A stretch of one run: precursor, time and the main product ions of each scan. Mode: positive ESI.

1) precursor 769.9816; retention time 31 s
221.156 (31)  251.775 (27)  265.153 (26)  356.034 (21)  378.071 (26)
385.357 (26)  635.194 (100)  717.497 (29)  738.893 (22)  739.900 (22)
752.718 (22)  760.070 (57)  761.001 (90)  761.786 (21)

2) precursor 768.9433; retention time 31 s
177.146 (21)  221.225 (33)  251.750 (19)  265.104 (23)  273.867 (21)
309.362 (26)  353.353 (19)  377.955 (25)  385.441 (28)  635.191 (100)
717.009 (20)  739.191 (29)  740.293 (19)  760.166 (29)

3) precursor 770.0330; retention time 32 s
177.055 (32)  251.824 (27)  273.835 (31)  355.834 (35)  385.367 (34)
399.792 (24)  634.920 (53)  635.556 (52)  716.273 (26)  717.408 (36)
751.722 (25)  759.947 (76)  760.596 (30)  761.213 (100)

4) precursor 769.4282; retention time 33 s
177.152 (45)  199.192 (48)  221.228 (71)  251.883 (59)  309.286 (49)
341.218 (44)  384.427 (41)  385.422 (43)  634.901 (100)  635.666 (99)
751.716 (36)  752.767 (39)  760.185 (65)  761.285 (90)

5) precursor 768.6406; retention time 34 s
177.094 (19)  221.232 (39)  229.782 (21)  251.762 (28)  265.176 (23)
309.286 (20)  353.294 (18)  355.878 (18)  377.780 (23)  384.293 (43)
385.291 (30)  635.167 (100)  717.081 (25)  739.262 (31)

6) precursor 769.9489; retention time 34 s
177.197 (25)  221.204 (35)  282.228 (20)  341.401 (27)  378.100 (26)
384.268 (36)  385.329 (35)  634.967 (66)  635.642 (53)  738.831 (25)
739.667 (27)  752.424 (26)  760.235 (100)  761.062 (57)

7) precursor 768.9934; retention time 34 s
221.260 (55)  251.808 (40)  265.172 (35)  338.342 (58)  355.707 (37)
377.792 (40)  383.712 (37)  384.403 (100)  385.442 (43)  399.840 (37)
634.913 (87)  635.665 (78)  717.753 (35)  760.195 (44)

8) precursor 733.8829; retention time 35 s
177.083 (23)  221.204 (23)  341.958 (20)  385.963 (23)  612.871 (55)
613.655 (35)  681.374 (27)  703.220 (28)  714.726 (30)  715.726 (60)
716.812 (50)  723.069 (43)  723.912 (36)  725.195 (100)

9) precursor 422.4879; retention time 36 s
239.275 (77)  353.428 (36)  361.328 (23)  363.045 (31)  374.318 (20)
375.150 (23)  376.232 (23)  377.220 (34)  378.365 (20)  402.445 (51)
403.417 (100)  404.378 (69)  405.225 (58)  420.457 (52)

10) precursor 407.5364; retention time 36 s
360.345 (100)  361.376 (24)

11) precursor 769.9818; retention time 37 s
338.414 (38)  339.418 (20)  384.373 (100)  385.356 (40)  635.043 (8)
635.806 (4)  751.553 (6)  752.602 (5)  760.178 (9)  761.194 (10)

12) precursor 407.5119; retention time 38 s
360.390 (100)  361.447 (27)

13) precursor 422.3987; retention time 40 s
167.120 (12)  239.210 (77)  332.413 (14)  363.255 (27)  374.314 (48)
375.205 (23)  376.402 (46)  377.417 (31)  379.133 (16)  385.367 (20)
402.397 (22)  403.453 (100)  405.399 (42)  420.477 (61)

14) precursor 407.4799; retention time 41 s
360.445 (100)  361.469 (23)

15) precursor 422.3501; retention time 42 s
107.122 (15)  168.134 (32)  223.176 (28)  239.202 (67)  332.406 (34)
361.354 (25)  363.367 (48)  377.252 (25)  380.081 (14)  381.388 (16)
384.468 (20)  403.475 (100)  405.305 (93)  420.328 (77)

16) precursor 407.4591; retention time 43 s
360.365 (100)  361.370 (22)

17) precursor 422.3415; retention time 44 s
167.067 (24)  239.228 (46)  353.730 (14)  361.020 (35)  363.293 (20)
374.218 (47)  375.117 (26)  376.283 (46)  377.270 (23)  402.441 (58)
403.334 (100)  404.340 (46)  405.385 (67)  420.389 (79)

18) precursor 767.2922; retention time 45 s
338.345 (59)  383.666 (11)  384.271 (100)

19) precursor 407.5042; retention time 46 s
360.377 (100)  361.513 (22)

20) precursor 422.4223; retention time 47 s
107.089 (18)  149.166 (17)  167.152 (16)  179.223 (18)  240.267 (21)
331.380 (15)  336.074 (19)  361.270 (20)  363.252 (30)  378.258 (29)
403.386 (100)  404.452 (61)  405.346 (61)  406.328 (21)

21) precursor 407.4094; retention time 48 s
360.355 (100)  361.411 (25)

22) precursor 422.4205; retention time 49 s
107.107 (22)  167.059 (16)  233.174 (19)  239.250 (36)  353.419 (24)
361.229 (21)  376.162 (55)  387.232 (22)  393.433 (20)  402.352 (54)
403.386 (100)  404.323 (32)  405.465 (74)  420.439 (91)

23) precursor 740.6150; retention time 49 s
356.414 (10)  384.368 (22)  721.638 (4)  723.555 (100)  724.639 (10)

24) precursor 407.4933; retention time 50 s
235.161 (23)  248.148 (27)  270.123 (30)  289.091 (30)  363.267 (32)
390.265 (28)  405.365 (100)

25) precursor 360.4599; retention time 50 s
303.217 (100)

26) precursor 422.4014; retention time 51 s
166.899 (14)  187.183 (14)  239.276 (100)  247.184 (16)  359.295 (12)
362.253 (18)  374.418 (28)  375.671 (44)  385.215 (17)  387.348 (17)
402.131 (41)  403.449 (98)  405.365 (72)  412.014 (16)

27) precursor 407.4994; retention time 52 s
360.455 (100)  361.521 (23)

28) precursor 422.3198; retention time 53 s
149.150 (29)  267.243 (27)  331.683 (23)  361.216 (47)  362.021 (21)
363.082 (20)  374.415 (91)  376.302 (100)  377.352 (38)  384.436 (45)
386.364 (23)  404.449 (32)  405.292 (78)  420.422 (82)

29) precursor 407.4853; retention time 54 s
360.379 (100)  361.396 (21)

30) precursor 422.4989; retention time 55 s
239.132 (42)  332.402 (39)  353.376 (19)  355.015 (16)  362.114 (17)
363.329 (39)  374.463 (39)  376.365 (50)  377.386 (39)  388.393 (15)
403.330 (98)  405.366 (64)  406.433 (17)  420.382 (100)

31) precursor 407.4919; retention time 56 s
360.368 (100)  361.389 (27)

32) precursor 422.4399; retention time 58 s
167.070 (15)  168.100 (16)  239.224 (49)  326.300 (12)  332.202 (11)
361.273 (16)  363.364 (16)  375.454 (57)  378.457 (16)  402.313 (76)
403.406 (44)  405.360 (36)  406.217 (11)  420.471 (100)

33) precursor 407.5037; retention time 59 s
360.391 (100)  361.378 (24)

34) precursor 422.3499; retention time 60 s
149.002 (13)  239.237 (32)  240.165 (18)  266.990 (17)  275.983 (10)
362.785 (21)  374.265 (55)  375.394 (30)  379.447 (13)  396.112 (19)
402.378 (69)  403.470 (100)  404.727 (56)  405.385 (40)

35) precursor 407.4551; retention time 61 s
301.254 (6)  304.300 (6)  346.309 (9)  347.099 (5)  363.440 (55)
365.318 (10)  388.907 (28)  391.287 (26)  405.884 (100)

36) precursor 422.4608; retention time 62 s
149.182 (26)  239.254 (69)  332.403 (29)  361.052 (31)  363.097 (18)
375.211 (20)  376.414 (56)  377.660 (17)  387.423 (27)  402.482 (91)
403.233 (100)  404.372 (71)  405.329 (75)  420.491 (65)

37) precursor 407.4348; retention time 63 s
360.412 (100)  361.462 (22)

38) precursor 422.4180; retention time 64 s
239.192 (33)  241.002 (10)  255.306 (9)  360.277 (13)  361.266 (11)
369.736 (10)  376.464 (45)  377.398 (20)  402.352 (34)  403.403 (100)
404.288 (12)  405.442 (48)  406.466 (20)  420.460 (66)

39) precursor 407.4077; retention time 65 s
360.410 (100)  361.442 (25)

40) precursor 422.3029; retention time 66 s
239.196 (74)  332.246 (34)  361.237 (50)  363.211 (59)  374.325 (90)
375.166 (47)  376.409 (47)  377.418 (20)  378.321 (21)  402.427 (57)
403.379 (100)  404.313 (42)  405.337 (61)  420.407 (67)

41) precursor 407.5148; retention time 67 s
360.398 (100)  361.415 (24)

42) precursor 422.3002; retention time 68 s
150.081 (15)  167.120 (26)  239.246 (55)  332.703 (19)  363.297 (14)
375.672 (23)  376.460 (22)  377.356 (26)  386.274 (18)  402.303 (13)
403.331 (100)  404.354 (14)  405.428 (56)  420.461 (27)

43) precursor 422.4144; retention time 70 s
239.125 (98)  332.275 (23)  340.416 (19)  352.367 (18)  361.252 (20)
363.221 (66)  376.368 (62)  377.307 (33)  379.052 (28)  385.215 (28)
394.071 (17)  400.916 (18)  402.412 (70)  403.394 (100)

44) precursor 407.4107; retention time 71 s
360.431 (100)  361.379 (24)

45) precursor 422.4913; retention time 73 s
211.184 (13)  239.275 (52)  271.321 (17)  335.330 (14)  376.328 (36)
377.327 (16)  384.271 (43)  387.463 (13)  402.658 (43)  403.480 (52)
404.340 (42)  405.322 (30)  406.429 (18)  420.498 (100)

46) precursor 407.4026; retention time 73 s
360.440 (100)  361.490 (22)

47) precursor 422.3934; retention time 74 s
223.188 (19)  238.967 (55)  285.018 (25)  353.202 (18)  363.303 (23)
374.253 (73)  376.462 (26)  377.260 (29)  385.282 (14)  388.238 (19)
402.337 (73)  403.404 (100)  405.319 (48)  406.425 (22)

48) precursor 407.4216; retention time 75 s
360.396 (100)  361.472 (24)

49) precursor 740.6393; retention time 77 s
356.328 (9)  384.286 (20)  721.516 (4)  723.528 (100)  724.705 (13)

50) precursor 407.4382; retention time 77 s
360.330 (100)  361.376 (25)

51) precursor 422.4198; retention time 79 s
168.195 (34)  239.259 (70)  360.425 (21)  362.218 (19)  363.087 (21)
374.319 (93)  375.454 (23)  393.967 (21)  402.461 (38)  403.492 (100)
404.457 (46)  405.301 (78)  414.239 (25)  420.512 (78)

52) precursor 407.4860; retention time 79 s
360.364 (100)  361.360 (25)

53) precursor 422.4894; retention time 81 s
239.090 (47)  332.313 (31)  338.101 (20)  361.322 (50)  363.354 (65)
367.670 (24)  374.180 (100)  375.185 (26)  376.364 (57)  385.252 (50)
393.291 (22)  402.229 (67)  403.365 (69)  420.437 (100)

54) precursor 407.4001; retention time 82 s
360.394 (100)  361.468 (24)

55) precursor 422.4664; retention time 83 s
167.121 (26)  239.263 (35)  332.249 (20)  353.292 (22)  361.126 (23)
362.296 (21)  363.281 (38)  374.390 (73)  376.436 (59)  402.312 (40)
403.474 (97)  404.488 (41)  405.337 (52)  420.468 (100)

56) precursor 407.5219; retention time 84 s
361.442 (100)

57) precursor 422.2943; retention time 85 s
167.143 (26)  223.217 (22)  239.168 (100)  305.273 (13)  363.449 (14)
367.439 (20)  376.386 (60)  377.250 (23)  388.191 (24)  403.472 (51)
404.464 (21)  405.257 (52)  406.391 (23)  420.462 (82)

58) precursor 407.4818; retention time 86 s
360.349 (100)  361.378 (24)

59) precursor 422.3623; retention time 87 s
168.158 (37)  239.103 (72)  240.089 (21)  289.183 (30)  361.139 (34)
374.459 (47)  375.388 (22)  376.320 (42)  377.455 (41)  402.226 (75)
403.330 (100)  404.493 (44)  405.104 (41)  406.036 (25)

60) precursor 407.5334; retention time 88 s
360.336 (100)  361.431 (22)

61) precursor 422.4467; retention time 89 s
239.094 (24)  329.293 (11)  336.386 (10)  361.314 (18)  362.380 (46)
363.312 (35)  374.398 (35)  375.927 (50)  377.328 (15)  385.159 (22)
402.414 (53)  403.337 (100)  404.437 (34)  405.337 (18)

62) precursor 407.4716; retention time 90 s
360.444 (100)  361.455 (25)

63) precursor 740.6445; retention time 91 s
356.227 (14)  384.309 (21)  467.504 (5)  721.613 (5)  723.044 (15)
723.663 (100)  724.671 (17)

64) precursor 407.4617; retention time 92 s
360.437 (100)  361.426 (23)

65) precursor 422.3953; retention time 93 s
167.129 (16)  239.130 (46)  361.183 (37)  363.299 (49)  374.396 (52)
376.302 (46)  378.379 (21)  386.372 (26)  402.360 (49)  403.289 (63)
404.344 (73)  405.301 (33)  406.306 (18)  420.512 (100)

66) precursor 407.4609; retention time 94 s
360.412 (100)  361.416 (22)

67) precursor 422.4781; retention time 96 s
149.170 (26)  214.201 (12)  239.264 (25)  240.171 (25)  332.245 (17)
336.390 (17)  355.114 (14)  375.315 (36)  376.304 (20)  377.148 (28)
402.336 (53)  403.280 (100)  404.289 (51)  405.360 (85)

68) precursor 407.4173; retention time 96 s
360.383 (100)  361.372 (25)

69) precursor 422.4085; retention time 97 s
167.191 (26)  195.164 (21)  198.151 (26)  239.268 (20)  360.295 (20)
362.195 (25)  374.455 (100)  375.089 (19)  376.321 (64)  377.146 (47)
402.738 (44)  403.484 (97)  404.818 (54)  420.222 (61)

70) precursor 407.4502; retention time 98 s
360.391 (100)  361.379 (24)

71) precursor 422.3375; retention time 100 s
149.123 (20)  167.154 (35)  239.278 (32)  361.131 (29)  363.301 (21)
374.305 (91)  375.337 (32)  376.396 (76)  387.175 (26)  402.229 (42)
403.118 (80)  404.267 (25)  405.480 (59)  420.457 (100)

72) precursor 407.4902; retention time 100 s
360.424 (100)  361.496 (21)

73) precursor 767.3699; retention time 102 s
383.818 (15)  384.447 (100)  406.396 (4)  751.547 (5)

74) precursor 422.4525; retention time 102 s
332.307 (38)  337.219 (14)  360.327 (27)  361.401 (16)  363.408 (17)
374.422 (45)  375.316 (36)  377.395 (19)  384.448 (14)  403.451 (38)
404.455 (31)  405.404 (41)  413.457 (23)  420.297 (100)

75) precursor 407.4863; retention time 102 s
360.344 (100)

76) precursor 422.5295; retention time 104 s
167.094 (14)  168.022 (11)  239.196 (31)  363.395 (14)  375.429 (20)
376.378 (19)  378.715 (13)  379.935 (10)  381.300 (14)  395.419 (11)
403.472 (75)  405.341 (17)  406.452 (19)  420.462 (100)

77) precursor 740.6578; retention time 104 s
356.227 (9)  384.313 (20)  385.283 (5)  722.967 (13)  723.625 (100)
724.768 (11)

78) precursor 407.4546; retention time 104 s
360.412 (100)  361.420 (25)

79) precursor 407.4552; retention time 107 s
360.362 (100)  361.416 (26)

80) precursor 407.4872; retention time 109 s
360.426 (100)  361.428 (22)

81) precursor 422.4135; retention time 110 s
239.214 (73)  285.280 (21)  332.279 (29)  361.227 (20)  363.300 (35)
375.284 (34)  376.422 (60)  377.393 (28)  385.393 (26)  402.470 (49)
403.397 (46)  404.409 (34)  405.767 (17)  420.391 (100)

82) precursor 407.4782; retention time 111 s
360.410 (100)  361.472 (24)

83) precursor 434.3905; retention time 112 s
373.171 (4)  375.295 (5)  386.352 (5)  388.376 (100)  389.455 (32)
415.168 (6)  416.474 (5)  432.524 (10)

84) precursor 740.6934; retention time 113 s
356.348 (9)  384.282 (22)  721.602 (7)  723.551 (100)  724.729 (15)

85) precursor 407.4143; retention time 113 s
360.394 (100)  361.421 (27)

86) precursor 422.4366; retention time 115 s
179.149 (21)  285.043 (15)  354.687 (16)  361.182 (37)  363.285 (73)
365.168 (16)  374.399 (49)  375.427 (25)  376.380 (31)  385.094 (18)
403.436 (52)  404.101 (29)  405.144 (41)  420.442 (100)

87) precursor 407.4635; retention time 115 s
360.351 (100)  361.372 (27)

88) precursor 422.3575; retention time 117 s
167.198 (9)  185.111 (14)  223.089 (23)  239.115 (43)  285.175 (10)
354.291 (8)  363.374 (15)  377.198 (20)  402.430 (29)  403.448 (100)
404.212 (25)  405.324 (43)  406.257 (11)  420.440 (51)

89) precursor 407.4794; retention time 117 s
360.380 (100)  361.406 (25)

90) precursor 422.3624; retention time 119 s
223.192 (24)  239.282 (86)  288.258 (20)  353.147 (22)  362.220 (27)
375.817 (62)  376.828 (29)  385.302 (22)  402.412 (69)  403.391 (80)
404.464 (49)  405.370 (87)  406.370 (25)  420.481 (100)

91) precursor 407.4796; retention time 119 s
360.431 (100)

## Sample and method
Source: Halococcoides cellulosivorans
Acquired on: LTQ XL
Sample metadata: setting: hypersaline lake isolate; material: archaeal biomass lipid extract
Data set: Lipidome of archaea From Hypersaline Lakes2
